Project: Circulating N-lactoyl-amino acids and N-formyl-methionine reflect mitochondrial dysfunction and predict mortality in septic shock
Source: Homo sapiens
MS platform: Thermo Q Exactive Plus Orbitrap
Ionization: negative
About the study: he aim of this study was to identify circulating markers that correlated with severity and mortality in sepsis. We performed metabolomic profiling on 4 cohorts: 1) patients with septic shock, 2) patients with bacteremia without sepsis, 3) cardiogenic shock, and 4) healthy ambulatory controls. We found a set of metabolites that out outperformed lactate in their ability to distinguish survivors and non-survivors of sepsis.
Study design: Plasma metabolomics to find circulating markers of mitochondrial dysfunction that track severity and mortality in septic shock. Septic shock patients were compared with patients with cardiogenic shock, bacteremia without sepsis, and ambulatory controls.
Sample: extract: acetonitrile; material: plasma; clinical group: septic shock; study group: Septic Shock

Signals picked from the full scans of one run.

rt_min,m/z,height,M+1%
4.88,89.028,3.2e4,-
4.90,418.001,4.2e5,-
4.90,543.015,3.1e5,-
4.90,227.961,3.0e5,-
4.90,521.033,2.9e5,-
4.90,125.007,2.9e5,-
4.90,275.032,2.5e5,-
4.90,326.109,2.5e5,-
4.90,564.997,2.0e5,-
4.90,499.051,1.8e5,-
4.90,119.976,1.5e5,-
4.90,125.004,1.2e5,-
4.90,210.038,1.2e5,-
4.90,174.077,1.2e5,-
4.90,150.017,9.3e4,-
4.90,328.963,9.0e4,-
4.90,334.095,8.7e4,-
4.90,396.018,7.9e4,-
4.90,345.097,7.8e4,-
4.90,369.121,7.7e4,-
4.90,411.032,4.3e4,-
4.90,151.040,4.2e4,-
4.90,187.991,3.8e4,-
4.90,366.121,3.6e4,-
4.90,141.092,3.5e4,-
4.92,281.067,6.6e5,-
4.92,206.010,4.8e5,-
4.92,286.978,2.2e5,-
4.92,164.000,1.3e5,-
4.92,338.110,9.6e4,-
4.92,194.906,7.7e4,-
4.92,353.007,7.2e4,-
4.92,433.975,5.7e4,-
4.92,285.095,5.6e4,-
4.92,263.018,4.2e4,-
4.92,106.981,4.0e4,-
4.92,364.093,3.9e4,-
4.94,292.140,5.8e5,12
4.94,298.160,3.3e5,-
4.94,124.002,3.2e5,-
4.94,102.056,2.4e5,-
4.94,357.111,1.9e5,-
4.94,183.963,1.7e5,-
4.94,255.088,1.7e5,-
4.94,123.962,1.6e5,-
4.94,208.985,1.6e5,-
4.94,417.155,1.5e5,-
4.94,334.081,1.2e5,-
4.94,288.014,9.6e4,-
4.94,335.649,4.5e4,-
4.94,328.117,3.9e4,-
4.94,272.062,3.7e4,-
4.96,293.069,8.1e5,-
4.96,181.966,5.6e5,-
4.96,192.030,3.3e5,-
4.96,292.072,2.0e5,-
4.96,194.026,1.0e5,-
4.96,154.087,7.5e4,-
4.96,295.062,7.4e4,-
4.96,174.105,5.4e4,-
4.96,141.011,4.0e4,-
4.96,263.969,3.3e4,-
4.98,247.094,5.0e5,-
4.98,92.928,2.4e5,-
4.98,94.925,1.6e5,-
4.98,158.119,1.3e5,-
4.98,202.109,7.5e4,-
4.98,90.010,6.3e4,-
5.00,245.043,7.6e5,8
5.00,462.145,4.9e5,29
5.00,116.972,4.5e5,-
5.00,349.125,1.8e5,-
5.00,118.970,1.4e5,-
5.00,287.161,1.1e5,-
5.00,165.019,8.1e4,-
5.02,90.019,7.3e5,-
5.02,72.993,6.0e5,-
5.02,128.072,5.9e5,-
5.02,180.034,5.7e5,-
5.02,160.062,4.0e5,-
5.02,142.051,3.7e5,-
5.02,193.018,1.8e5,-
5.02,213.114,1.5e5,-
5.04,187.072,7.1e5,-
5.04,285.083,6.9e5,-
5.04,310.091,6.2e5,-
5.04,291.103,5.0e5,-
5.04,121.030,5.0e5,-
5.04,182.043,4.9e5,-
5.04,506.135,4.4e5,-
5.04,202.072,4.1e5,-
5.04,432.627,4.0e5,-
5.04,342.596,3.9e5,38
5.04,299.136,3.5e5,-
5.04,261.029,2.6e5,-
5.04,278.062,2.1e5,-
5.04,308.135,2.0e5,-
5.04,172.098,1.8e5,-
5.04,528.117,1.4e5,-
5.04,115.053,1.2e5,-
5.04,355.145,9.6e4,-
5.04,243.055,9.3e4,-
5.04,118.918,6.3e4,-
5.06,366.151,7.7e5,9
5.06,111.020,6.9e5,-
5.06,132.067,6.0e5,-
5.06,364.162,5.8e5,22
5.06,357.161,5.5e5,-
5.06,435.637,3.9e5,-
5.06,370.182,3.8e5,-
5.06,305.023,3.3e5,-
5.06,360.097,3.0e5,-
5.06,252.564,2.6e5,-
5.06,296.135,2.0e5,-
5.06,567.317,1.9e5,-
5.06,264.073,1.8e5,-
5.06,231.099,1.4e5,-
5.06,243.062,1.3e5,-
5.06,383.131,1.3e5,-
5.06,160.025,1.3e5,-
5.06,201.113,1.1e5,-
5.06,302.155,9.4e4,-
5.08,179.048,7.7e5,-
5.08,217.048,7.5e5,-
5.08,219.046,5.6e5,-
5.08,259.013,4.4e5,-
5.08,178.976,3.8e5,-
5.08,217.021,3.4e5,-
5.08,217.019,3.4e5,-
5.08,199.098,3.0e5,-
5.08,185.057,2.9e5,-
5.08,278.118,2.6e5,-
5.08,179.045,2.3e5,-
5.08,216.925,2.1e5,-
5.08,264.088,1.8e5,-
5.08,217.136,1.6e5,-
5.08,394.135,1.5e5,-
5.08,293.176,1.4e5,-
5.08,186.077,1.4e5,-
5.08,136.077,1.3e5,-
5.08,182.064,1.3e5,-
5.08,209.067,1.2e5,-
5.08,505.147,1.1e5,-
5.08,128.010,1.0e5,-
5.08,158.989,8.1e4,-
5.10,99.009,6.6e5,-
5.10,543.281,5.1e5,-
5.10,142.020,4.6e5,-
5.10,145.062,3.0e5,-
5.10,404.206,2.6e5,-
5.10,173.093,2.5e5,-
5.10,321.080,2.3e5,-
5.10,84.009,2.2e5,-
5.10,344.135,2.2e5,-
5.10,498.251,1.9e5,-
5.10,494.237,1.8e5,-
5.10,88.040,1.8e5,-
5.10,184.991,1.8e5,-
5.10,270.092,1.0e5,-
5.10,156.067,7.6e4,-
5.11,497.749,7.3e5,-
5.11,299.098,6.9e5,-
5.11,223.020,5.3e5,-
5.11,305.119,5.2e5,-
5.11,253.057,4.7e5,-
5.11,272.098,4.6e5,-
5.11,175.025,4.0e5,-
5.11,485.167,3.5e5,-
5.11,199.084,3.2e5,-
5.11,121.039,2.8e5,-
5.11,312.094,2.6e5,-
5.11,110.045,2.5e5,-
5.11,318.114,2.1e5,-
5.11,89.015,2.1e5,-
5.11,128.005,2.1e5,-
5.11,86.052,2.0e5,-
5.11,401.076,2.0e5,-
5.11,185.101,1.8e5,-
5.11,101.028,1.8e5,-
5.11,400.689,1.7e5,-
5.11,403.700,1.6e5,-
5.11,112.040,1.5e5,-
5.11,183.089,1.5e5,-
5.11,325.125,1.5e5,-
5.11,179.072,1.4e5,-
5.11,133.051,1.4e5,-
5.11,174.041,9.9e4,-
5.13,319.115,7.9e5,-
5.13,317.130,6.1e5,-
5.13,325.135,3.9e5,-
5.13,107.035,3.7e5,-
5.13,185.083,3.4e5,-
5.13,237.092,3.0e5,-
5.13,259.077,2.6e5,-
5.13,271.067,2.6e5,-
5.13,171.066,2.6e5,-
5.13,169.070,2.2e5,-
5.13,329.109,1.6e5,-
5.13,207.051,1.6e5,-
5.13,185.065,1.5e5,-
5.13,307.084,1.4e5,-
5.13,226.057,1.2e5,-
5.13,108.030,1.1e5,-
5.13,303.112,9.0e4,-
5.15,197.082,7.7e5,-
5.15,153.017,5.9e5,-
5.15,88.041,4.9e5,-
5.15,159.077,4.9e5,-
5.15,275.108,3.8e5,-
5.15,156.027,3.3e5,-
5.15,163.061,3.2e5,-
5.15,134.978,2.9e5,-
5.15,104.062,2.8e5,-
5.15,120.045,2.7e5,-
5.15,267.079,2.5e5,-
5.15,133.014,2.3e5,-
5.15,407.096,2.3e5,-
5.15,111.009,2.0e5,-
5.15,243.135,1.4e5,-
5.15,107.042,1.4e5,-
5.15,171.028,1.2e5,-
5.15,205.052,1.2e5,-
5.17,104.035,7.7e5,13
5.17,115.040,6.9e5,-
5.17,225.062,6.9e5,-
5.17,244.094,6.7e5,-
5.17,122.045,6.3e5,-
5.17,76.040,6.0e5,-
5.17,99.045,5.8e5,-
5.17,269.088,5.3e5,-
5.17,102.046,4.9e5,-
5.17,112.017,4.5e5,-
5.17,553.189,4.1e5,-
5.17,77.016,3.5e5,-
5.17,364.137,3.5e5,-
5.17,117.033,3.4e5,-
5.17,261.059,3.2e5,-
5.17,120.057,3.2e5,-
5.17,94.039,2.9e5,-
5.17,370.156,2.8e5,-
5.17,109.041,2.4e5,-
5.17,190.054,2.3e5,-
5.17,227.079,2.2e5,-
5.17,99.028,2.0e5,-
5.17,76.028,1.7e5,-
5.17,110.025,1.6e5,-
5.17,377.146,1.6e5,-
5.17,204.051,1.3e5,-
5.17,277.087,1.2e5,-
5.17,100.004,1.1e5,-
5.17,199.007,1.1e5,-
5.17,218.041,1.1e5,-
5.17,243.049,9.8e4,-
5.17,178.044,8.9e4,-
5.17,188.093,6.8e4,-
5.19,117.019,8.1e5,-
5.19,227.087,8.0e5,-
5.19,282.085,7.7e5,-
5.19,425.142,6.5e5,-
5.19,378.151,4.8e5,-
5.19,231.082,4.5e5,-
5.19,81.035,4.3e5,-
5.19,431.161,4.0e5,-
5.19,127.001,3.7e5,-
5.19,215.067,2.7e5,-
5.19,559.209,2.7e5,-
5.19,439.161,2.5e5,-
5.19,183.061,2.2e5,-
5.19,371.126,2.1e5,-
5.19,91.004,2.1e5,-
5.19,201.038,1.9e5,-
5.19,153.059,1.8e5,-
5.19,552.192,1.7e5,-
5.19,162.041,1.7e5,-
5.19,91.059,1.7e5,-
5.19,134.036,1.4e5,-
5.19,327.101,1.3e5,-
5.19,159.030,1.3e5,-
5.19,467.157,1.3e5,-
5.19,243.124,7.8e4,-
5.21,282.120,7.6e5,-
5.21,321.113,5.1e5,-
5.21,288.140,4.2e5,-
5.21,130.051,3.7e5,-
5.21,494.215,3.2e5,-
5.21,252.074,3.2e5,-
5.21,547.169,2.7e5,-
5.21,193.035,1.5e5,-
5.21,215.016,1.5e5,-
5.21,122.025,1.4e5,-
5.21,152.056,1.4e5,-
5.23,193.072,2.0e5,-
5.23,195.089,1.7e5,-
5.23,306.549,1.3e5,-
5.25,96.021,7.9e5,-
5.25,158.082,6.7e5,-
5.25,271.006,6.3e5,-
5.25,348.139,4.4e5,-
5.25,275.054,3.6e5,-
5.25,411.127,2.9e5,-
5.25,331.027,1.9e5,-
5.25,117.929,1.6e5,-
5.25,135.083,1.4e5,-
5.25,277.051,1.1e5,-
5.25,756.179,8.4e4,-
5.25,135.971,5.0e4,-
5.27,145.014,7.4e5,-
5.27,124.015,7.0e5,-
5.27,347.085,6.6e5,-
5.27,200.986,4.1e5,-
5.27,112.999,3.8e5,-
5.27,278.981,3.4e5,-
5.27,446.153,3.1e5,-
5.27,245.043,3.0e5,-
5.27,112.052,2.8e5,-
5.27,224.980,2.4e5,-
5.27,160.089,2.4e5,-
5.27,285.002,2.0e5,-
5.27,230.103,1.9e5,-
5.27,452.173,1.7e5,-
5.27,172.025,1.6e5,-
5.27,140.010,1.6e5,-
5.27,211.028,1.4e5,-
5.27,124.040,1.3e5,-
5.27,343.995,1.3e5,-
5.27,199.011,1.2e5,-
5.27,156.005,1.2e5,-
5.27,283.264,1.1e5,-
5.27,314.102,1.1e5,-
5.27,189.041,1.1e5,-
5.27,81.009,9.4e4,-
5.27,152.047,8.9e4,-
5.27,225.088,8.2e4,-
5.27,141.031,6.6e4,-
5.29,547.042,7.4e5,-
5.29,266.946,6.5e5,-
5.29,134.895,3.9e5,-
5.29,122.000,3.7e5,-
5.29,96.960,2.9e5,-
5.29,87.020,1.9e5,-
5.29,334.849,1.2e5,-
5.29,187.098,1.1e5,-
5.29,90.010,6.7e4,-
5.29,312.823,6.6e4,-
5.29,128.072,4.8e4,-
5.31,209.067,5.8e5,-
5.31,167.091,3.2e5,-
5.31,333.069,2.2e5,-
5.31,246.098,1.7e5,-
5.31,281.249,4.6e4,-
5.31,94.005,4.2e4,-
5.33,329.099,7.1e5,-
5.33,373.006,5.6e5,-
5.33,189.003,4.9e5,-
5.33,322.083,4.3e5,-
5.33,279.053,2.8e5,-
5.33,328.104,2.1e5,-
5.33,293.114,2.1e5,-
5.33,563.016,1.3e5,-
5.33,256.236,6.9e4,-
5.33,126.031,6.4e4,-
5.33,227.202,4.1e4,-
5.33,82.030,3.5e4,-
5.35,160.062,4.4e5,-
5.35,135.036,2.3e5,-
5.35,321.113,2.3e5,-
5.35,159.077,1.9e5,-
5.35,166.948,1.8e5,-
5.35,157.062,1.5e5,-
5.35,115.051,4.1e4,-
5.37,379.146,3.4e5,-
5.37,123.009,8.2e4,-
5.37,400.931,5.7e4,-
5.37,89.053,3.1e4,-
5.39,84.009,2.0e5,-
5.39,94.981,1.7e5,-
5.39,334.839,1.1e5,-
5.39,141.067,7.6e4,-
5.39,95.986,7.6e4,-
5.39,278.929,7.2e4,-
5.39,172.958,6.9e4,-
5.39,106.041,4.5e4,-
5.39,110.036,3.8e4,-
5.41,181.072,2.1e5,-
5.41,254.891,5.7e4,-
5.41,492.837,4.5e4,-
5.43,337.054,6.9e5,-
5.43,119.017,6.7e5,-
5.43,343.074,3.7e5,-
5.43,187.001,3.3e5,-
5.43,190.011,3.2e5,-
5.43,238.093,3.0e5,-
5.43,435.031,2.0e5,-
5.43,277.033,1.8e5,-
5.43,168.991,1.7e5,-
5.43,244.114,1.3e5,-
5.43,191.056,1.3e5,-
5.43,139.994,1.3e5,-
5.43,214.049,1.3e5,-
5.43,217.012,1.2e5,-
